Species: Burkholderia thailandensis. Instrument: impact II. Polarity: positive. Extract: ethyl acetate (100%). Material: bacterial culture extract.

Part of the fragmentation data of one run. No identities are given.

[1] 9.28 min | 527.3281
Ion m/z	173.0830	256.1694	257.1731	258.1763	272.1647	273.1690
Height	2	100	17	1	62	10

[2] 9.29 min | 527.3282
Ion m/z	256.1698	257.1732	258.1768	272.1646	273.1679
Height	100	16	1	59	10

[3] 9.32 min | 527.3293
Ion m/z	173.0833	256.1700	257.1736	272.1648	273.1685
Height	1	100	17	55	9

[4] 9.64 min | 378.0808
Ion m/z	261.0612	262.0615	272.0531	273.0560	289.0566	300.0484	301.0507	317.0512	318.0539	360.0687	361.0725	376.2586	378.0797
Height	9	2	98	19	3	26	5	36	7	23	5	9	100

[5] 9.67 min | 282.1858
Ion m/z	97.0638	125.0594	183.0677	184.0757	185.0805	196.0758	198.0925	223.1696	280.1873	282.1844
Height	5	19	9	52	9	17	14	10	9	100

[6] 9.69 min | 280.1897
Ion m/z	110.0600	158.0602	183.0684	184.0760	196.0774	198.0913	278.0923	278.2115	280.1882
Height	46	12	18	100	34	40	21	32	36

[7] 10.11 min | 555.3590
Ion m/z	270.1849	271.1884	272.1909	286.1796	287.1836	288.1867
Height	100	18	1	77	14	1

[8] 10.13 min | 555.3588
Ion m/z	270.1850	271.1887	272.1924	286.1800	287.1832
Height	100	18	1	68	11

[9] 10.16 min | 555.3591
Ion m/z	270.1851	271.1882	272.1916	286.1801	287.1832
Height	100	18	1	51	9

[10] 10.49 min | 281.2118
Ion m/z	99.0443	132.1016	144.0807	167.1423	172.0763	173.0836	184.0757	196.0752	197.0840	198.0905	210.0923	211.0992	224.1064	281.2107
Height	47	17	26	35	21	100	40	17	54	71	23	22	43	54

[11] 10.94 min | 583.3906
Ion m/z	284.2009	285.2039	286.2074	300.1956	301.1989
Height	100	20	2	61	11

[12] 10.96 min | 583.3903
Ion m/z	284.2011	284.3273	285.2040	286.2071	300.1957	301.1989	302.2018
Height	100	1	27	2	71	16	1

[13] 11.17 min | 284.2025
Ion m/z	144.0807	145.0870	172.0756	173.0843	174.0877	184.0756	185.0801	186.0912	187.0978	198.0912	199.0974	200.1066	212.1069	284.2019
Height	11	3	6	46	14	15	2	13	5	12	4	5	4	100

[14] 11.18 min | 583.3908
Ion m/z	284.2009	285.2042	286.2073	300.1957	301.1998
Height	100	17	1	55	9

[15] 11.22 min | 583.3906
Ion m/z	284.2007	285.2041	286.2083	300.1954	301.1987
Height	100	18	1	59	10

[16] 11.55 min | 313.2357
Ion m/z	97.0646	125.0601	223.1698	313.2348
Height	3	16	9	100

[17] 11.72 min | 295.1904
Ion m/z	159.0679	172.0760	173.0833	198.0912	293.2077	295.1904
Height	100	46	79	18	24	31

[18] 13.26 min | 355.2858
Ion m/z	81.0696	83.0854	95.0856	172.0755	173.0847	176.0724	198.0922	300.1962	301.1999	355.2840
Height	4	4	10	5	8	6	7	100	12	25

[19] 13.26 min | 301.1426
Ion m/z	95.0854	144.0809	172.0761	173.0826	186.0906	198.0932	212.1054	301.1398
Height	26	22	38	65	21	43	20	100

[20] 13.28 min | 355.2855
Ion m/z	81.0688	95.0852	172.0753	173.0827	176.0703	198.0916	300.1960	301.1989	355.2831
Height	4	8	5	11	9	6	100	12	24

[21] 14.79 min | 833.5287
Ion m/z	197.0453	198.0490	200.0688	214.0480	215.0515	224.0688	232.0583	328.1194	353.2657	371.1369	372.1414	389.1473	390.1497	503.2542
Height	46	5	3	100	10	2	2	4	3	22	5	41	9	2

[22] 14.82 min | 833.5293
Ion m/z	197.0453	198.0490	198.0887	200.0688	214.0483	215.0511	224.0692	232.0603	328.1184	353.2684	371.1365	372.1408	389.1478	390.1512
Height	52	5	2	3	100	12	3	2	3	3	22	5	42	10

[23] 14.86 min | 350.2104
Ion m/z	131.0019	313.2730	350.2092
Height	24	15	100

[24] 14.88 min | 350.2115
Ion m/z	131.0024	350.2101
Height	11	100

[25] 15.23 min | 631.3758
Ion m/z	146.0602	173.0840	184.0758	300.1965	301.1995	302.2039	314.1749	631.3730
Height	2	1	1	100	19	2	2	14

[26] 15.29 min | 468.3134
Ion m/z	160.0760	172.0757	173.0836	174.0905	176.0711	186.0919	187.0984	198.0918	200.0714	228.1025	282.1850	300.1963	301.2003	468.3108
Height	3	7	13	4	4	7	3	4	4	5	3	100	19	34

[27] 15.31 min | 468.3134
Ion m/z	144.0811	160.0764	172.0764	173.0839	174.0905	176.0711	186.0924	198.0915	200.0702	202.0875	228.1029	300.1967	301.2000	468.3106
Height	3	3	7	12	4	4	8	4	6	3	5	100	20	32

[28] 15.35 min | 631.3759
Ion m/z	94.0657	146.0605	160.0778	172.0762	173.0840	176.0722	190.0500	200.0717	284.2024	300.1967	301.2000	302.2047	631.3736
Height	3	7	1	1	2	1	2	1	3	100	19	1	26

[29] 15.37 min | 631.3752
Ion m/z	94.0655	146.0606	160.0765	173.0848	176.0717	186.0905	190.0504	284.2012	300.1967	301.1996	302.2033	631.3726
Height	3	5	1	2	2	1	1	3	100	20	1	24

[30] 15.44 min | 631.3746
Ion m/z	94.0654	146.0603	176.0715	186.0915	284.2009	300.1963	301.2000	302.2012	631.3729
Height	1	4	1	1	2	100	19	1	20

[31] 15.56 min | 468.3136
Ion m/z	172.0770	173.0840	174.0907	176.0710	186.0918	198.0918	200.0704	228.1038	242.1183	300.1968	301.2003	468.3114
Height	8	13	4	5	5	7	6	5	3	100	24	45

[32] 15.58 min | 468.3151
Ion m/z	172.0764	173.0835	174.0912	176.0717	186.0921	198.0917	200.0718	228.1015	282.1852	300.1964	301.1996	468.3115
Height	7	11	4	4	8	5	6	4	5	100	19	43

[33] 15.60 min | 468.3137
Ion m/z	172.0771	173.0847	174.0908	186.0925	198.0907	200.0719	300.1967	301.2003	468.3116
Height	6	9	5	7	7	5	100	20	46

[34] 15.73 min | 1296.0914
Ion m/z	637.3060	638.3132	659.2876	660.2910	661.2939	974.9623	975.4583	977.4362	977.9379	978.4402	978.9414	1293.6006	1294.1050	1296.0856
Height	5	4	100	33	6	2	2	17	17	10	4	4	4	35

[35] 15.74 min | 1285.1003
Ion m/z	581.2422	637.3051	638.3088	639.3131	659.2872	660.2897	966.4417	966.9451	967.4446	1273.5991	1274.6030	1275.6074	1276.6135	1285.0927
Height	10	100	36	9	74	28	14	13	9	49	37	12	5	24

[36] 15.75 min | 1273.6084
Ion m/z	581.2432	582.2471	637.3057	638.3090	639.3120	1273.6012
Height	14	4	100	34	7	45

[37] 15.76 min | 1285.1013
Ion m/z	581.2441	637.3056	638.3087	639.3109	659.2879	660.2909	661.2928	966.4439	966.9473	967.4438	1273.6039	1274.6052	1275.6101	1285.0961
Height	10	100	34	7	68	25	5	12	12	7	47	32	13	22

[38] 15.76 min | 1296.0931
Ion m/z	637.3057	638.3080	659.2869	659.7883	660.2906	661.2943	977.4335	977.9374	978.4385	978.9402	1293.0930	1293.6029	1294.1010	1296.0848
Height	5	2	100	3	36	7	17	18	11	4	2	4	3	33

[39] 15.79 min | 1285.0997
Ion m/z	300.1950	581.2414	637.3046	638.3081	639.3100	659.2874	660.2911	966.4413	966.9500	967.4467	1273.5989	1274.6030	1275.6063	1285.0948
Height	5	12	100	32	6	76	25	15	14	9	48	36	14	21

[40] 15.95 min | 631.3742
Ion m/z	94.0655	132.0449	146.0607	158.0603	173.0839	176.0715	188.0713	284.2017	285.2047	300.1963	301.1997	302.2056	332.1859	631.3737
Height	8	5	24	3	3	4	3	15	3	100	20	3	2	49

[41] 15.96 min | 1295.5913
Ion m/z	659.2861	659.7872	660.2900	661.2920	977.4328	977.9348	978.4413	978.9390	1295.5835
Height	100	4	34	6	18	18	11	5	63

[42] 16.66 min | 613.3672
Ion m/z	146.0607	158.0607	170.0609	174.0551	183.0684	184.0766	188.0715	216.0660	217.0693	254.1540	300.1964	301.1997	314.1757	613.3626
Height	10	2	7	3	2	4	9	23	2	2	100	17	7	5

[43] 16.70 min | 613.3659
Ion m/z	146.0604	158.0611	170.0610	174.0553	183.0686	184.0764	188.0713	216.0664	254.1549	300.1966	301.2002	314.1755	597.3687	613.3635
Height	8	3	6	4	2	3	6	18	2	100	16	6	4	5

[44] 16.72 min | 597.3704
Ion m/z	158.0605	176.0710	187.0632	188.0699	214.0864	256.1699	257.1736	280.1712	298.1813	299.1888	300.1965	301.2005	302.2019	597.3680
Height	2	3	8	2	2	9	3	2	2	13	100	16	2	10

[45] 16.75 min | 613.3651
Ion m/z	146.0600	170.0608	176.0711	184.0763	187.0641	188.0712	216.0663	256.1703	299.1882	300.1960	301.1997	314.1751	597.3675	613.3648
Height	6	5	2	3	3	6	12	3	4	100	13	4	6	4

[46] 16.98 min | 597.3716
Ion m/z	158.0602	176.0717	187.0632	188.0699	214.0868	256.1705	257.1735	280.1708	284.1652	298.1801	299.1888	300.1962	301.1997	597.3689
Height	2	2	9	2	2	8	2	3	2	2	13	100	19	9

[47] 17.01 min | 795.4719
Ion m/z	270.1856	294.1866	300.1967	301.2003	302.2019	312.1949	795.4660
Height	1	2	100	18	1	1	21

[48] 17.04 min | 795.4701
Ion m/z	300.1962	301.2000	302.2020	795.4675
Height	100	20	2	24

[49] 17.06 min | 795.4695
Ion m/z	280.1704	294.1877	300.1966	301.2007	312.1952	795.4683
Height	4	2	100	21	3	25

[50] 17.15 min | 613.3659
Ion m/z	132.0449	146.0604	170.0604	174.0542	188.0714	189.0757	216.0659	282.1874	284.2012	300.1964	301.1998	597.3702	611.4117	613.3622
Height	4	35	6	7	49	5	18	6	9	100	16	5	5	48

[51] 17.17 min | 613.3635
Ion m/z	132.0448	146.0601	170.0618	172.0754	174.0546	188.0714	189.0731	216.0661	282.1860	284.2020	300.1964	301.2007	597.3676	613.3631
Height	3	18	4	4	4	27	3	11	4	6	100	16	3	38

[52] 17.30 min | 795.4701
Ion m/z	270.1854	280.1703	294.1844	300.1962	301.1994	302.2033	312.1950	613.3629	795.4673
Height	1	3	1	100	19	2	1	1	19

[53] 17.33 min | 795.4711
Ion m/z	270.1854	280.1697	294.1859	300.1961	301.1992	302.2030	312.1957	613.3625	795.4672
Height	1	2	1	100	19	1	1	1	20

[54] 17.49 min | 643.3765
Ion m/z	172.0765	184.0760	200.0710	212.0710	254.1544	270.1491	271.1558	297.1732	298.1804	299.1848	300.1964	301.2000	344.1859	596.3601
Height	2	3	2	3	3	5	2	4	13	3	100	19	4	4

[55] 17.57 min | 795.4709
Ion m/z	270.1862	294.1858	300.1961	301.1996	302.2037	613.3623	795.4676
Height	2	1	100	19	2	2	21

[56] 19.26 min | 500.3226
Ion m/z	83.0856	173.0836	198.0922	282.1856	284.2006	285.2031	500.3174
Height	5	7	6	9	100	17	46

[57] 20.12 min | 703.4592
Ion m/z	137.0677	263.1275	701.4213	703.4514
Height	2	1	2	100

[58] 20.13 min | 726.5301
Ion m/z	91.0541	107.0849	111.0446	119.0852	120.0889	129.0548	135.0798	681.4679	682.4744	726.5287
Height	3	2	5	100	9	6	5	8	3	34

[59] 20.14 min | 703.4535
Ion m/z	137.0678	703.4518
Height	2	100

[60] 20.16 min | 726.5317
Ion m/z	91.0544	111.0434	119.0851	120.0892	129.0551	133.0651	135.0807	681.4701	682.4726	726.5286
Height	3	4	100	9	9	3	5	9	5	30

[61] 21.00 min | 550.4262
Ion m/z	176.0689	300.1955	301.1988	550.4245
Height	2	100	19	24

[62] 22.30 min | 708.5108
Ion m/z	439.2017	440.2074	495.2649	496.2684	551.3271	552.3330	607.3893	608.3898	663.4518	664.4540	706.1443	706.8146	708.5092
Height	30	5	100	30	48	20	18	5	62	28	9	5	97

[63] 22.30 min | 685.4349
Ion m/z	685.4329
Height	100

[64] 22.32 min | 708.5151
Ion m/z	439.2013	495.2643	496.2682	497.2667	551.3269	552.3300	607.3900	663.4508	664.4540	665.4575	708.5075
Height	20	98	34	4	47	17	15	77	31	8	100

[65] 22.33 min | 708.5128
Ion m/z	383.1388	439.2015	440.2060	495.2645	496.2684	551.3278	552.3311	607.3899	608.3900	663.4513	664.4545	665.4555	706.4785	708.5080
Height	5	24	6	100	25	45	15	16	7	63	27	5	5	85

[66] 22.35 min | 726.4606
Ion m/z	685.4325	686.4356	687.4397
Height	100	44	10

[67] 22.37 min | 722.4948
Ion m/z	439.2040	495.2643	496.2679	551.3251	552.3303	607.3913	663.4513	664.4531	665.4578	685.4325	686.4365
Height	10	40	13	17	5	6	51	23	5	100	33

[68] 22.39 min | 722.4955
Ion m/z	439.2025	495.2644	496.2680	551.3271	552.3284	607.3896	663.4502	664.4554	665.4569	685.4337	686.4373
Height	15	47	14	19	7	6	61	27	5	100	39

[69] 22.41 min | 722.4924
Ion m/z	439.2034	495.2654	496.2694	551.3274	552.3301	607.3872	663.4492	664.4537	665.4601	685.4329	686.4354
Height	12	43	12	18	7	6	51	19	4	100	31

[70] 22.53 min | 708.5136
Ion m/z	439.2019	440.2034	495.2650	496.2676	497.2712	551.3261	552.3301	607.3854	608.3907	663.4504	664.4523	665.4579	708.5070
Height	25	6	97	25	4	46	17	14	7	73	25	7	100

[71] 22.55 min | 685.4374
Ion m/z	685.4319
Height	100

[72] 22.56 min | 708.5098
Ion m/z	383.1422	439.2021	440.2068	495.2647	496.2677	551.3274	552.3294	607.3891	608.3915	663.4500	664.4528	665.4588	708.5081
Height	4	19	7	94	29	48	18	14	6	66	28	6	100

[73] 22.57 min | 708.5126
Ion m/z	439.2029	495.2646	496.2680	497.2703	551.3270	552.3311	607.3882	608.3948	663.4506	664.4537	665.4563	708.5079
Height	27	100	27	5	50	16	16	6	72	27	5	91
